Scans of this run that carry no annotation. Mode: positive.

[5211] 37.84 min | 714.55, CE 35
696.36 | 100%; 573.45 | 52%; 574.45 | 21%; 534.41 | 17%

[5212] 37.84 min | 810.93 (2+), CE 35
680.08 | 100%; 736.46 | 99%; 737.11 | 74%; 666.14 | 34%; 1164.61 | 31%; 788.06 | 27%; 722.63 | 25%; 1165.64 | 24%; 1221.62 | 14%; 1065.49 | 13%; 793.22 | 11%; 680.98 | 11%; 788.86 | 10%; 994.46 | 10%

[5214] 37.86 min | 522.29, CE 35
337.38 | 100%; 338.45 | 10%; 504.14 | 8%

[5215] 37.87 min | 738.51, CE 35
597.47 | 100%; 598.45 | 36%; 595.56 | 6%

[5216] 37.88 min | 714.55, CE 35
696.38 | 100%; 573.45 | 57%; 574.58 | 21%; 534.43 | 14%

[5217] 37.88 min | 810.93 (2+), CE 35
736.64 | 100%; 679.81 | 40%; 680.57 | 32%; 737.60 | 20%; 1164.65 | 16%; 722.70 | 15%; 788.13 | 15%; 1165.58 | 12%; 665.87 | 9%; 793.23 | 9%; 666.54 | 9%; 1065.53 | 9%; 727.69 | 8%; 1221.63 | 7%

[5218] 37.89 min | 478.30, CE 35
337.30 | 100%; 338.29 | 17%; 460.22 | 3%

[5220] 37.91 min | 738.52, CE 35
597.45 | 100%; 598.57 | 35%; 595.48 | 5%

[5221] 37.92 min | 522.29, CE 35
337.38 | 100%; 338.34 | 11%; 504.19 | 8%

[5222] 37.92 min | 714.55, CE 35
696.41 | 100%; 573.49 | 63%; 574.57 | 24%; 534.45 | 16%

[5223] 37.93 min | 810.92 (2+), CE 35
736.62 | 100%; 680.12 | 54%; 737.63 | 22%; 666.09 | 18%; 722.64 | 17%; 1164.61 | 16%; 788.20 | 13%; 1165.59 | 9%; 681.10 | 9%; 1221.71 | 8%; 793.22 | 7%; 794.10 | 6%; 1222.71 | 5%; 1065.46 | 5%

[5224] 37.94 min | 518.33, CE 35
500.39 | 100%; 184.06 | 52%; 501.44 | 28%; 185.15 | 3%

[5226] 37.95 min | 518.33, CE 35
500.36 | 100%; 184.14 | 46%; 501.45 | 24%

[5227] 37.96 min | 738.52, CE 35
597.51 | 100%; 598.58 | 34%; 595.52 | 5%

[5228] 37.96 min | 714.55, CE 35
696.39 | 100%; 573.48 | 59%; 574.49 | 19%; 534.37 | 16%; 516.49 | 3%

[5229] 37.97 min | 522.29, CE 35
337.33 | 100%; 338.29 | 14%; 504.26 | 7%; 502.35 | 5%

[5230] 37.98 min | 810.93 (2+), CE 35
737.05 | 100%; 736.35 | 97%; 680.13 | 87%; 666.21 | 31%; 1164.63 | 29%; 681.01 | 27%; 788.22 | 20%; 723.14 | 18%; 1065.50 | 16%; 1165.63 | 15%; 722.42 | 15%; 1221.57 | 15%; 793.27 | 13%; 1222.54 | 13%

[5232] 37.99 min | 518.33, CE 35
500.39 | 100%; 184.19 | 36%; 501.41 | 26%

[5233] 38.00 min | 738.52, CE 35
597.52 | 100%; 598.46 | 30%; 595.57 | 3%

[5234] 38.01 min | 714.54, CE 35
696.39 | 100%; 573.48 | 72%; 574.50 | 26%; 534.47 | 15%; 601.47 | 3%

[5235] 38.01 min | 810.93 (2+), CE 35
736.37 | 100%; 737.12 | 97%; 680.60 | 56%; 679.84 | 51%; 666.12 | 31%; 1164.55 | 26%; 788.65 | 21%; 1165.54 | 19%; 787.87 | 19%; 722.46 | 17%; 723.15 | 16%; 793.13 | 14%; 1221.66 | 12%; 1065.59 | 12%

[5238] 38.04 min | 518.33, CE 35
500.40 | 100%; 184.13 | 39%; 501.38 | 30%

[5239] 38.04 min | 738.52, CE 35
597.46 | 100%; 598.46 | 34%; 595.63 | 3%

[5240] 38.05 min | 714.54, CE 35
696.36 | 100%; 573.50 | 72%; 574.48 | 23%; 534.58 | 14%

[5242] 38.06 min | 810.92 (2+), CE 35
736.66 | 100%; 680.23 | 65%; 788.22 | 18%; 737.53 | 16%; 1164.63 | 16%; 666.13 | 15%; 722.66 | 14%; 1165.52 | 12%; 1221.71 | 10%; 793.26 | 8%; 727.69 | 8%; 1065.54 | 5%; 794.20 | 5%; 789.09 | 4%

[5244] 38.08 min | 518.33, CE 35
500.39 | 100%; 184.08 | 40%; 501.42 | 27%

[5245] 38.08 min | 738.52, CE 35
597.45 | 100%; 598.49 | 35%; 595.58 | 3%

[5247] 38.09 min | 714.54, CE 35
696.36 | 100%; 573.45 | 86%; 574.46 | 30%; 534.44 | 16%; 601.51 | 3%

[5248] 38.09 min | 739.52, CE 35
597.42 | 100%; 598.50 | 38%; 599.57 | 7%; 595.55 | 4%

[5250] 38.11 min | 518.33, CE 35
500.35 | 100%; 184.15 | 44%; 501.48 | 28%

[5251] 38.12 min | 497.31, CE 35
335.36 | 100%; 479.24 | 29%; 443.35 | 28%; 461.32 | 21%; 261.32 | 18%; 369.32 | 16%; 336.31 | 16%; 351.31 | 15%; 243.22 | 11%; 333.29 | 10%; 303.31 | 9%; 327.43 | 9%; 315.45 | 8%; 159.20 | 8%

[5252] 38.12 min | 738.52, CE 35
597.47 | 100%; 598.59 | 32%; 595.54 | 4%

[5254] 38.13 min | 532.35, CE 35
497.29 | 100%; 353.32 | 91%; 335.29 | 16%; 261.35 | 11%; 515.13 | 8%; 243.31 | 8%

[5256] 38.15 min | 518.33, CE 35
500.35 | 100%; 184.23 | 40%; 501.40 | 23%; 185.19 | 3%

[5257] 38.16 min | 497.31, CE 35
335.35 | 100%; 479.33 | 40%; 443.40 | 34%; 461.31 | 27%; 261.40 | 19%; 369.40 | 18%; 336.46 | 17%; 351.41 | 15%; 303.29 | 10%; 327.41 | 10%; 315.26 | 9%; 387.32 | 9%; 243.34 | 9%; 173.16 | 9%

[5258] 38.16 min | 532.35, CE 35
497.27 | 100%; 353.32 | 89%; 335.29 | 17%; 261.35 | 15%; 243.37 | 7%; 515.20 | 7%

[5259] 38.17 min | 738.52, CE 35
597.51 | 100%; 598.49 | 33%; 595.55 | 4%

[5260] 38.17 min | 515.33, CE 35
497.20 | 100%; 353.45 | 29%; 479.34 | 13%; 419.30 | 13%; 405.30 | 13%; 461.48 | 9%; 335.39 | 7%; 443.35 | 6%; 261.37 | 5%; 495.47 | 5%; 459.29 | 5%; 423.33 | 5%; 387.44 | 5%; 437.49 | 4%

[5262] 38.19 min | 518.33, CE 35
500.35 | 100%; 184.09 | 42%; 501.40 | 31%

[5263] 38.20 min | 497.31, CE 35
335.33 | 100%; 443.46 | 33%; 479.25 | 29%; 261.29 | 21%; 336.43 | 17%; 369.35 | 17%; 461.41 | 15%; 351.31 | 15%; 243.29 | 11%; 173.24 | 10%; 333.35 | 9%; 303.31 | 9%; 387.33 | 8%; 377.34 | 7%

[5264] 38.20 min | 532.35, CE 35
353.23 | 100%; 497.26 | 96%; 335.29 | 15%; 261.33 | 13%; 514.89 | 9%; 243.28 | 6%

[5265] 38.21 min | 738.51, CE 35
597.51 | 100%; 598.47 | 34%; 595.54 | 3%

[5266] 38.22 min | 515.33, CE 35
497.36 | 100%; 353.23 | 32%; 479.31 | 12%; 405.46 | 9%; 419.33 | 9%; 498.38 | 8%; 261.47 | 8%; 370.26 | 7%; 443.36 | 7%; 335.19 | 5%; 485.88 | 4%; 481.07 | 4%; 461.26 | 3%; 262.22 | 3%

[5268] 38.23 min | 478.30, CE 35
460.23 | 100%; 337.35 | 88%; 461.16 | 14%; 338.34 | 13%; 263.36 | 7%; 417.09 | 4%

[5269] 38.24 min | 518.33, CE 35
500.34 | 100%; 184.18 | 44%; 501.47 | 30%

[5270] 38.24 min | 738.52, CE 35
597.50 | 100%; 598.46 | 35%; 595.53 | 3%

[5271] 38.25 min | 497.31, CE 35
335.34 | 100%; 443.43 | 29%; 479.42 | 27%; 261.34 | 26%; 461.26 | 24%; 369.42 | 21%; 336.49 | 20%; 351.24 | 17%; 317.34 | 12%; 243.20 | 11%; 333.23 | 10%; 377.48 | 9%; 173.27 | 9%; 327.31 | 9%

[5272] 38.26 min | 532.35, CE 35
497.28 | 100%; 353.27 | 99%; 335.33 | 18%; 261.32 | 16%; 243.40 | 9%; 515.09 | 7%; 514.36 | 4%

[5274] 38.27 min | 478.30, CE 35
460.27 | 100%; 337.37 | 94%; 461.23 | 16%; 338.43 | 14%; 263.32 | 6%; 417.20 | 5%

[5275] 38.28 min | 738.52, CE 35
597.53 | 100%; 598.50 | 37%

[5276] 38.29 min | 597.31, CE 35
337.35 | 100%; 579.16 | 24%; 561.32 | 11%; 335.12 | 4%; 338.36 | 3%

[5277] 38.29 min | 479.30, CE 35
460.20 | 100%; 337.35 | 70%; 461.15 | 19%; 338.34 | 15%; 263.23 | 4%; 462.25 | 4%; 417.09 | 3%

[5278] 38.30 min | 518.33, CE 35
500.40 | 100%; 184.07 | 47%; 501.54 | 29%

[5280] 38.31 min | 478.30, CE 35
460.19 | 100%; 337.31 | 94%; 461.29 | 18%; 338.28 | 17%; 263.33 | 6%; 417.28 | 4%

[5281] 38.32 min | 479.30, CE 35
460.26 | 100%; 337.37 | 73%; 461.27 | 24%; 338.34 | 18%; 263.34 | 5%; 417.18 | 4%

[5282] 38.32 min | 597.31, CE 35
337.32 | 100%; 579.15 | 21%; 561.25 | 12%

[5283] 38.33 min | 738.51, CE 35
597.47 | 100%; 598.49 | 35%; 595.49 | 4%

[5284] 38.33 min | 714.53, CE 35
573.42 | 100%; 696.41 | 98%; 574.52 | 41%; 534.46 | 17%; 601.56 | 5%

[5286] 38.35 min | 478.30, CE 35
460.24 | 100%; 337.36 | 84%; 461.25 | 17%; 338.31 | 16%; 263.30 | 6%; 417.08 | 4%

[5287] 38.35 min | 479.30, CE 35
460.26 | 100%; 337.33 | 70%; 461.27 | 19%; 338.45 | 18%; 263.24 | 5%; 417.20 | 4%

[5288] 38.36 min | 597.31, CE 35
337.32 | 100%; 579.17 | 24%; 561.23 | 16%; 335.16 | 4%

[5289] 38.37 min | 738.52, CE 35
597.48 | 100%; 598.58 | 33%; 595.44 | 3%

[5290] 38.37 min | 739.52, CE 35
597.50 | 100%; 598.48 | 43%; 599.51 | 6%; 595.48 | 3%

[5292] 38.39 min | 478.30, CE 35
460.22 | 100%; 337.36 | 84%; 461.28 | 17%; 338.42 | 10%; 417.26 | 4%

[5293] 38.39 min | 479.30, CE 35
460.26 | 100%; 337.38 | 70%; 461.24 | 22%; 338.36 | 14%; 263.31 | 5%; 417.09 | 4%

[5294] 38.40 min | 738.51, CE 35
597.50 | 100%; 598.50 | 34%

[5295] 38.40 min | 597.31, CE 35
337.29 | 100%; 579.19 | 29%; 561.36 | 16%; 338.28 | 6%

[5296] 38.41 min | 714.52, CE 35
573.48 | 100%; 696.38 | 90%; 574.51 | 38%; 534.40 | 12%

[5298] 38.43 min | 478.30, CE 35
460.20 | 100%; 337.34 | 83%; 461.27 | 15%; 338.44 | 12%; 263.27 | 7%; 417.28 | 4%

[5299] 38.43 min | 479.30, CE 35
460.20 | 100%; 337.31 | 80%; 461.23 | 24%; 338.33 | 18%; 417.16 | 5%; 263.28 | 3%

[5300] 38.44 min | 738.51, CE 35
597.50 | 100%; 598.52 | 36%

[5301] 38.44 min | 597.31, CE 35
337.32 | 100%; 579.14 | 25%; 561.36 | 15%; 338.26 | 9%; 317.30 | 4%

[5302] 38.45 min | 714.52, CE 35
573.46 | 100%; 696.38 | 89%; 574.56 | 37%; 534.43 | 15%; 601.51 | 4%

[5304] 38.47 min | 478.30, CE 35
460.22 | 100%; 337.33 | 84%; 338.30 | 16%; 461.28 | 15%; 263.33 | 5%; 417.21 | 3%

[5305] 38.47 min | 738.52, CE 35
597.52 | 100%; 598.50 | 32%

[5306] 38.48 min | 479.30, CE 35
460.24 | 100%; 337.37 | 75%; 461.20 | 20%; 338.37 | 17%; 263.35 | 4%; 417.15 | 4%; 462.31 | 3%

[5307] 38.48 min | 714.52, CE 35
573.52 | 100%; 696.41 | 85%; 574.56 | 38%; 534.38 | 12%; 601.70 | 4%; 600.74 | 4%; 516.51 | 3%

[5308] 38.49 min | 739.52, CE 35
597.51 | 100%; 598.52 | 39%; 599.53 | 9%; 595.49 | 4%

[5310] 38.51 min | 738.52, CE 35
597.50 | 100%; 598.52 | 36%; 595.52 | 3%

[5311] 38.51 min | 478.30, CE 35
460.26 | 100%; 337.37 | 89%; 338.44 | 20%; 461.36 | 18%; 263.33 | 5%; 417.13 | 5%

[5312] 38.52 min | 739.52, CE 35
597.52 | 100%; 598.48 | 41%; 599.50 | 8%

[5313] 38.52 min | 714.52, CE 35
573.43 | 100%; 696.41 | 66%; 574.47 | 34%; 534.51 | 14%; 695.76 | 13%; 601.45 | 5%; 600.56 | 3%

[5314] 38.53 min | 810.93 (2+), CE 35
736.61 | 100%; 680.08 | 67%; 666.08 | 22%; 737.52 | 18%; 1164.53 | 18%; 788.14 | 16%; 681.12 | 12%; 723.01 | 11%; 1165.56 | 10%; 1221.68 | 10%; 1065.46 | 8%; 793.11 | 7%; 1222.63 | 7%; 789.08 | 7%

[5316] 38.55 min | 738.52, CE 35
597.51 | 100%; 598.60 | 33%; 595.56 | 4%

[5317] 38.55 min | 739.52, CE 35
597.57 | 100%; 598.48 | 48%; 596.95 | 11%; 599.44 | 9%

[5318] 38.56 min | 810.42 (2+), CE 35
736.66 | 100%; 679.88 | 39%; 680.60 | 33%; 666.21 | 20%; 1164.58 | 20%; 737.57 | 16%; 788.01 | 13%; 1165.60 | 13%; 722.68 | 11%; 788.75 | 9%; 1065.54 | 8%; 1222.69 | 8%; 1221.54 | 8%; 793.11 | 7%

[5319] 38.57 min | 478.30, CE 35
460.21 | 100%; 337.32 | 96%; 338.30 | 18%; 461.20 | 17%; 245.25 | 4%; 263.40 | 4%; 417.25 | 4%

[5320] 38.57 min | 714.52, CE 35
573.48 | 100%; 696.39 | 67%; 574.53 | 35%; 534.43 | 11%; 601.57 | 7%; 600.48 | 4%

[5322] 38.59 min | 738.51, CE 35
597.51 | 100%; 598.52 | 36%; 595.43 | 3%

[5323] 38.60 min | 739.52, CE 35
597.45 | 100%; 598.50 | 39%; 599.50 | 8%; 595.54 | 4%

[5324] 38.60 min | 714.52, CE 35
573.46 | 100%; 696.44 | 80%; 574.48 | 38%; 534.49 | 13%; 601.55 | 5%

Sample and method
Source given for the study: Solanum melongena
Instrument: LTQ-FT (Thermo Fisher Scientific)
Sample: organism: Solanum melongena; tissue: fruit; cultivar: Senryounigou
Title: Comparison of metabolites among eggplant fruit tissues
Accession: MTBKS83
